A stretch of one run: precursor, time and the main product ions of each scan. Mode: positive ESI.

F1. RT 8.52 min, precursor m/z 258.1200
strong (>30%): 185.9736 240.0953 241.1048
medium (5-30%): 80.8755 129.0670 138.0795 142.0802 147.1730 156.1703 158.9001 167.1835 168.1077 171.0969 198.1104 198.9075 199.8680 211.2703 215.2450 217.0361 226.0783 230.2150 239.2023

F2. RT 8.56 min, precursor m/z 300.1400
strong (>30%): 240.0528 258.7795 282.1483 283.1768
medium (5-30%): 90.1251 125.1011 135.1720 200.1833 213.2135 238.1608 241.9494 244.8293 255.2564 277.1109 278.3301
weak (<5%): 154.0820 255.9915

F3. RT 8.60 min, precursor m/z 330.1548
strong (>30%): 145.1701 186.0408 270.0718 272.2341 311.2361 312.3015
medium (5-30%): 171.1569 187.1939 195.2114 206.2651 211.0762 253.7135 255.9940 258.1053 271.0190 285.1701 288.8637 292.1805 293.1751 302.1384 306.8883 313.2065

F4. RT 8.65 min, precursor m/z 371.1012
strong (>30%): 266.9989 285.0096 355.0700
medium (5-30%): 149.0449 281.0511
weak (<5%): 299.0626 339.0388

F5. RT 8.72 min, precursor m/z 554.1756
strong (>30%): 537.3964
medium (5-30%): 255.2334 371.0536 378.2256 471.9482 494.1517 495.1865 496.1068 536.4673
weak (<5%): 287.2660 377.3581 493.4030 535.4795 548.3616

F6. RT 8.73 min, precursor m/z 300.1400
strong (>30%): 240.1961 282.3456 283.2196
medium (5-30%): 127.1635 152.1129 168.0116 199.0156 210.1060 211.0365 217.0101 227.0541 241.9574 247.2682 254.2036 258.1628 259.0716 265.2594 272.1786

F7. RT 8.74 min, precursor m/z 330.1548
strong (>30%): 330.1554
medium (5-30%): 145.1044 186.0582
weak (<5%): 258.0975

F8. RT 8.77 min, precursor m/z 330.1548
strong (>30%): 186.1553 248.0725 253.2329 254.0187 270.0951 272.2841 311.2672 312.3186 313.2024
medium (5-30%): 164.1343 188.1632 217.0663 219.1729 226.1890 227.1197 240.0617 244.9750 250.2373 258.2106 269.3219 273.9875 288.7582

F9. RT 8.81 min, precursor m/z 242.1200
strong (>30%): 140.0613 182.0842 196.2260 206.2541 224.1724
medium (5-30%): 88.1150 138.1206 138.9586 140.8200 184.8387 198.1377 200.1884 200.9906 217.1646 225.1813
weak (<5%): 207.0973

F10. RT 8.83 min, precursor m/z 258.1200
strong (>30%): 215.8759 216.9795 239.1746 240.2589 241.2108
medium (5-30%): 129.1307 160.0965 162.1738 171.0047 182.0042 186.1611 199.1208 201.1763 213.2509 223.1068

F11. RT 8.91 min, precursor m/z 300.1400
strong (>30%): 142.0970 240.0349 241.0409 242.1270 245.0919 256.2578 259.1551 282.2351 283.2811
medium (5-30%): 147.0820 163.1060 167.9453 199.0780 214.8706 230.1898 253.7692 258.0786 264.2997 269.3017 277.8616

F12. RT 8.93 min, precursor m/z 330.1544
strong (>30%): 330.1551
medium (5-30%): 145.1043 186.0580
weak (<5%): 258.0977

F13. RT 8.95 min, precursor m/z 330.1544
strong (>30%): 186.0687 268.2753 269.7835 312.2722 313.1441
medium (5-30%): 135.1014 205.0971 209.0435 211.0431 213.1949 241.9442 244.1720 247.0544 248.1221 252.1985 254.0499 271.2935 272.2825 273.0112 286.0892 300.3177 301.1969

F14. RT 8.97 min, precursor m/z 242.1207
strong (>30%): 182.1852 196.1906 200.0211 224.2094
medium (5-30%): 81.0686 109.1476 119.1232 124.1257 130.1372 183.1435 184.2307 185.1655 195.0646 201.0416 209.0943 225.1931
weak (<5%): 135.0571 181.1148 206.2072

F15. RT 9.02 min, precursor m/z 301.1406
strong (>30%): 301.1438
weak (<5%): 300.9947 301.0590 301.0768 301.0889 301.2011 301.2178 301.2471

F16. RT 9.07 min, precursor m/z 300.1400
strong (>30%): 240.1153 259.0128 282.3069 283.2401 283.8741
medium (5-30%): 89.1149 159.1403 201.2257 204.1456 215.0950 225.2762 238.0972 241.2661 253.9854 255.0612 258.2853 277.0745

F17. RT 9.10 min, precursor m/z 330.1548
strong (>30%): 330.1553
medium (5-30%): 145.1044 186.0581
weak (<5%): 258.0977

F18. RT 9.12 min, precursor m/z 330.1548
strong (>30%): 145.1223 186.1334 211.1506 248.0165 268.2040 269.7953 288.2368 311.3654 312.2458 313.2782
medium (5-30%): 175.8430 199.1689 209.2164 213.1737 216.1278 245.0314 248.9456 251.2071 254.1497 270.9789 272.2348 289.1651

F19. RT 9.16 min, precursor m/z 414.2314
strong (>30%): 414.2312
medium (5-30%): 301.1408
weak (<5%): 171.0049 189.0158 302.1443

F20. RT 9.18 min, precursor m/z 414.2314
strong (>30%): 301.0936 354.0341 396.4316 397.2462
medium (5-30%): 153.1861 182.1104 189.0627 194.0868 239.1439 260.1820 261.0331 263.1145 302.1487 309.3287 329.2671 332.1350 356.1247 357.0630 377.6524 395.3977 398.0095 406.2647

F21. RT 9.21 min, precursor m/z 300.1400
strong (>30%): 93.1126 201.9244 212.1608 218.0173 234.9241 240.1253 243.0883 257.0555 259.0644
medium (5-30%): 122.1479 155.2018 157.9076 199.2152 203.1228 228.2539 257.7524 272.2562

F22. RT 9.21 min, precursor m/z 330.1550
strong (>30%): 330.1552
medium (5-30%): 145.1043 186.0581
weak (<5%): 258.0977

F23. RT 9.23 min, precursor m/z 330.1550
strong (>30%): 186.1265 252.0193 268.3232 270.2843 272.1954 311.3581 312.2150
medium (5-30%): 121.0502 143.1492 145.1357 213.1928 245.1301 245.7537 248.0070 253.9253 259.1595 272.9880 284.3097 289.1556 303.1729 313.0794 315.3297

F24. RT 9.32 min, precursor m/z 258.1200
strong (>30%): 197.9460 216.9973 240.2322
medium (5-30%): 97.0326 118.0894 130.1080 151.0737 161.0968 170.1540 171.8896 196.9218 199.0903 199.9121 201.0751 212.9283 214.9434 215.9843 220.0435 235.0453 239.0961 241.1953
weak (<5%): 168.1002

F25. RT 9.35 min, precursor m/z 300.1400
strong (>30%): 282.2736 283.2373
medium (5-30%): 148.9390 154.0919 179.9438 200.1394 214.1449 240.2181 242.1527 246.0620 257.1005 258.9588 264.8304 266.0079 272.3169 276.8689 290.7404
weak (<5%): 94.1039 256.1910

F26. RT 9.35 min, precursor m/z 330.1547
strong (>30%): 330.1553
medium (5-30%): 145.1044 186.0581
weak (<5%): 258.0978

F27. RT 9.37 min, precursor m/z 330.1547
strong (>30%): 186.0771 268.2697 270.0815 272.0609 311.3017 312.1878 313.1798
medium (5-30%): 145.1153 169.9639 248.0154 249.1861 252.1288 252.9510 255.1993 258.1858 269.2236 270.8374 272.9266 284.3297 286.1203 301.8911 320.2299

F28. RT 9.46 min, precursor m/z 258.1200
strong (>30%): 214.9045 216.9691 240.2342
medium (5-30%): 69.0596 118.0839 158.0893 161.1312 172.2195 189.1004 197.1866 199.0070 199.7727 212.0593 216.2763 222.2790 223.0578 230.2674 234.9820 237.2745 241.2576
weak (<5%): 158.9029

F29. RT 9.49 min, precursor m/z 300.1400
strong (>30%): 240.0258 258.0719 258.9648 282.2845 283.2494
medium (5-30%): 77.0268 130.9937 151.1836 155.1175 159.0573 171.0966 241.2817 264.2790
weak (<5%): 199.2158 265.1451 272.1798

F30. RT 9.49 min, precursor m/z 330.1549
strong (>30%): 330.1552
medium (5-30%): 145.1043 186.0581
weak (<5%): 258.0975

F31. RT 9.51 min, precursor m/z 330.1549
strong (>30%): 145.1177 186.0576 268.3349 269.3095 270.2260 311.3696 312.2503 313.2372
medium (5-30%): 73.0257 119.1345 157.0746 166.1694 186.9520 210.9319 213.1412 239.1329 245.0215 254.0391 258.0937 272.1875 288.7648 295.1969

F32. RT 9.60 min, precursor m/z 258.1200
strong (>30%): 198.1375 216.1906 217.0344 241.2465
medium (5-30%): 72.0822 80.9219 99.0761 117.9864 124.0739 125.0868 158.2016 159.1315 172.0302 186.0710 195.0958 199.0181 199.9388 212.2095 226.1075 229.2567 230.1932 236.9956

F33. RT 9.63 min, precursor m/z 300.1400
strong (>30%): 218.2434 258.9962 265.2522 272.2076 282.1774 283.3123
medium (5-30%): 112.1463 148.1806 156.9788 186.1641 189.8915 212.1469 214.7833 222.0874 227.2788 240.1131 241.1309 255.8316 257.8875 279.9624

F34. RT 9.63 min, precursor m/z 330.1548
strong (>30%): 330.1553
medium (5-30%): 145.1044 186.0581
weak (<5%): 258.0976

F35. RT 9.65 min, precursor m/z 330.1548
strong (>30%): 186.1890 270.1711 312.3388 313.3766
medium (5-30%): 129.0532 130.1082 145.0901 146.1070 185.0845 187.0494 196.1288 231.0717 245.0840 248.0548 253.1218 254.1207 256.1923 257.1835 268.3214 286.1982 289.0170 294.1278

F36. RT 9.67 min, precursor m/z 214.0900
strong (>30%): 173.0389 195.1625 196.1264
medium (5-30%): 99.1001 101.0981 127.1035 145.1057 157.0979 158.1586 171.1483 172.1165 173.8412
weak (<5%): 141.0993

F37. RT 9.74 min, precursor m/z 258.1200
strong (>30%): 198.1338 240.1886 241.1690
medium (5-30%): 80.9150 141.0921 142.9839 149.0553 171.1725 173.0787 186.2282 187.2097 198.9829 199.7982 216.2168 217.0259 226.1893 239.1732
weak (<5%): 158.1657

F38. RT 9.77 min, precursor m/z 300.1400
strong (>30%): 259.0596 282.1768 283.1607
medium (5-30%): 82.9301 136.9877 174.0322 214.9314 239.9240 241.1109 242.1104 259.8891 269.9526 277.0912 292.8873
weak (<5%): 109.0784 268.9763

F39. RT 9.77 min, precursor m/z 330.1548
strong (>30%): 330.1553
medium (5-30%): 145.1044 186.0581
weak (<5%): 258.0977

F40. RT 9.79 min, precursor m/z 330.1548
strong (>30%): 186.1141 312.2545
medium (5-30%): 123.0529 150.0740 189.1456 213.2196 245.0966 248.0546 251.1218 254.0202 258.0801 268.3177 270.0775 272.0809 273.1587 274.0790 285.1670 287.0233 288.7176 295.0691 311.2312 313.2525

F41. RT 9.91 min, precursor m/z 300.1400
strong (>30%): 208.1837 240.0187 282.1606 283.3499
medium (5-30%): 145.1787 149.0797 155.9369 167.9645 192.0469 205.1127 232.0981 236.2305 241.9903 255.1384 257.9835 259.1471 273.1487

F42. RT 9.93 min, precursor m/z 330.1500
strong (>30%): 186.0530 258.0326 268.2242 270.0522 288.1677 312.1892 313.1883
medium (5-30%): 83.0403 111.0344 145.1765 156.9953 188.1606 215.2105 219.8446 235.1710 242.1405 253.0578 267.1280 269.2193 271.0038 272.3065 295.1515

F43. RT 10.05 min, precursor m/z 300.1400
strong (>30%): 272.2581 283.2493
medium (5-30%): 155.8721 225.1759 240.2467 241.2655 242.2250 244.3006 257.9925 258.9420

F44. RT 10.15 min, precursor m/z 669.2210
strong (>30%): 587.2863 609.0265 610.6823 611.3909 650.8845 651.6086 659.8568
medium (5-30%): 311.2513 487.3381 493.1331 527.0848 539.6843 550.6189 584.2051 592.6127 593.5087 609.9004 624.8172 633.3682 649.9287 652.3967 661.4019

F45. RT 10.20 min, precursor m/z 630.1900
strong (>30%): 223.0322 224.1447 371.0568 372.1115 373.0996 447.1826 570.0580 572.2620 595.2470 611.6072 612.5041 613.3596
medium (5-30%): 225.1019 355.3456 357.1089 415.3155 416.2484 417.2080 445.0916 594.0329 620.9865 622.0667

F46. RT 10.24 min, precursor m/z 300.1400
strong (>30%): 99.0244 138.0998 157.1186 240.1822 241.7539 282.2039
medium (5-30%): 111.1291 128.9487 152.1261 168.1315 215.0731 217.1709 241.0324 247.0629 256.7636

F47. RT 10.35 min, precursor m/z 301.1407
strong (>30%): 301.1445
weak (<5%): 300.9955 301.0440 301.0609 301.0749 301.2015 301.2173 301.2478

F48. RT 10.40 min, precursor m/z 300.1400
strong (>30%): 211.1205 240.1062 282.3442 283.2314
medium (5-30%): 153.1066 168.1270 184.1121 227.0759 241.1114 242.2167 245.1945 256.8602 258.1568 259.1769 264.3058 268.0421
weak (<5%): 276.7807

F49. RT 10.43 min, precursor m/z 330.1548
strong (>30%): 330.1550
medium (5-30%): 145.1042 186.0579
weak (<5%): 258.0973

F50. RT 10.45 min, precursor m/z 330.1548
strong (>30%): 186.1732 245.1211 248.0907 258.1159 268.1965 270.2437 272.3214 273.7480 287.2495 288.1332 288.9323 311.3032 313.2433
medium (5-30%): 214.2475 219.1418 249.0623 255.1442 260.2435 269.1501 286.1951 294.0742 295.3418

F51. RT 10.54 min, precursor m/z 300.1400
strong (>30%): 184.0987 239.9655 241.0341 259.1673 277.0193 282.3453 283.2951
medium (5-30%): 93.1064 156.2060 172.0121 173.9706 199.0559 203.9802 213.9646 244.9882 257.8642 267.9464 281.1768 287.9366

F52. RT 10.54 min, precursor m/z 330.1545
strong (>30%): 330.1553
medium (5-30%): 145.1044 186.0582
weak (<5%): 258.0977

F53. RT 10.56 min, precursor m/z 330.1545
strong (>30%): 186.0631 268.2703 312.3105
medium (5-30%): 129.0709 185.1193 187.9728 199.1492 213.0787 244.1951 248.0296 253.8251 258.1828 269.1884 270.1183 272.1467 272.9358 287.1456 289.0108 294.2165 295.2315 311.2883 313.1589

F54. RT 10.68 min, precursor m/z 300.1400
strong (>30%): 240.0488 241.1183 241.9678 259.1773 282.3038 283.2504
medium (5-30%): 112.0856 127.1624 182.0983 196.1837 200.0013 254.0240 256.9726 258.0738
weak (<5%): 226.1116

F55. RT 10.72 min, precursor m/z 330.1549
strong (>30%): 186.0777 271.9951 312.0801
medium (5-30%): 145.1867 149.1748 155.1770 187.0021 197.1206 201.1157 207.1298 213.8485 231.1112 242.0863 253.1216 253.9688 258.1044 268.3305 270.1220 288.9793 313.0910 321.7493
weak (<5%): 248.1921

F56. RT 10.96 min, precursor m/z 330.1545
strong (>30%): 186.0465 312.3569 313.1766
medium (5-30%): 129.1425 145.1795 200.9302 228.2626 230.2108 231.0502 234.2717 245.2969 252.2272 254.0379 255.1777 258.0548 268.2681 270.1733 272.2060 289.9058 294.1641 302.0984 307.0530

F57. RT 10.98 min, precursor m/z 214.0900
strong (>30%): 158.0792 168.2104 196.1912 197.0000
medium (5-30%): 87.1242 119.1172 141.0189 156.1086 173.0998

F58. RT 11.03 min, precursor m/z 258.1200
strong (>30%): 197.9796 216.9911 240.1159 241.1837
medium (5-30%): 126.0927 129.0766 156.1920 159.1819 186.1356 198.9704 199.9885 214.9713 216.0311 220.1586 222.2808 223.1744 230.2691
weak (<5%): 235.0967

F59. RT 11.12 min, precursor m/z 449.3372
strong (>30%): 291.1584 389.1370 390.9906 431.2883 440.6878
medium (5-30%): 142.1747 239.1476 289.1482 290.2281 317.2997 364.0957 366.9263 367.9566 386.9751 390.1969 393.1675 398.1774 404.7868 413.3942 432.1026 433.1101 441.3548

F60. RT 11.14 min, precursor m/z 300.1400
strong (>30%): 182.1803 224.0233 239.9053 258.9204 264.0284
medium (5-30%): 113.1426 114.0101 128.9131 200.1065 203.1854 223.1214 241.0191 262.8316 267.1888

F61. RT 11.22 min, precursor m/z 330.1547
strong (>30%): 145.0532 186.0861 248.1542 258.2231 270.0484 272.0823 288.9547 311.3108 312.2087 313.0641
medium (5-30%): 116.0779 171.0960 198.1765 241.0138 245.0823 254.0210 261.2489 288.1050 294.1973 295.0538 298.1388 303.1704

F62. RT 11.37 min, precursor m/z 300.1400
strong (>30%): 240.1892 258.7776 282.0222 283.2087
medium (5-30%): 95.0916 144.9322 168.0545 199.1234 241.2641 242.1037 259.9912 264.3040

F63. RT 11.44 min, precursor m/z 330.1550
strong (>30%): 186.1001 213.2081 245.1263 255.1735 268.2022 270.1138 288.9716 311.1840 312.1917 313.1212
medium (5-30%): 145.1086 165.1836 240.1398 254.0203 256.1888 258.1086 261.7444 272.1599 285.2835 288.2090 295.2651 328.0954

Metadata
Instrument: LTQ Velos ETD
Sample: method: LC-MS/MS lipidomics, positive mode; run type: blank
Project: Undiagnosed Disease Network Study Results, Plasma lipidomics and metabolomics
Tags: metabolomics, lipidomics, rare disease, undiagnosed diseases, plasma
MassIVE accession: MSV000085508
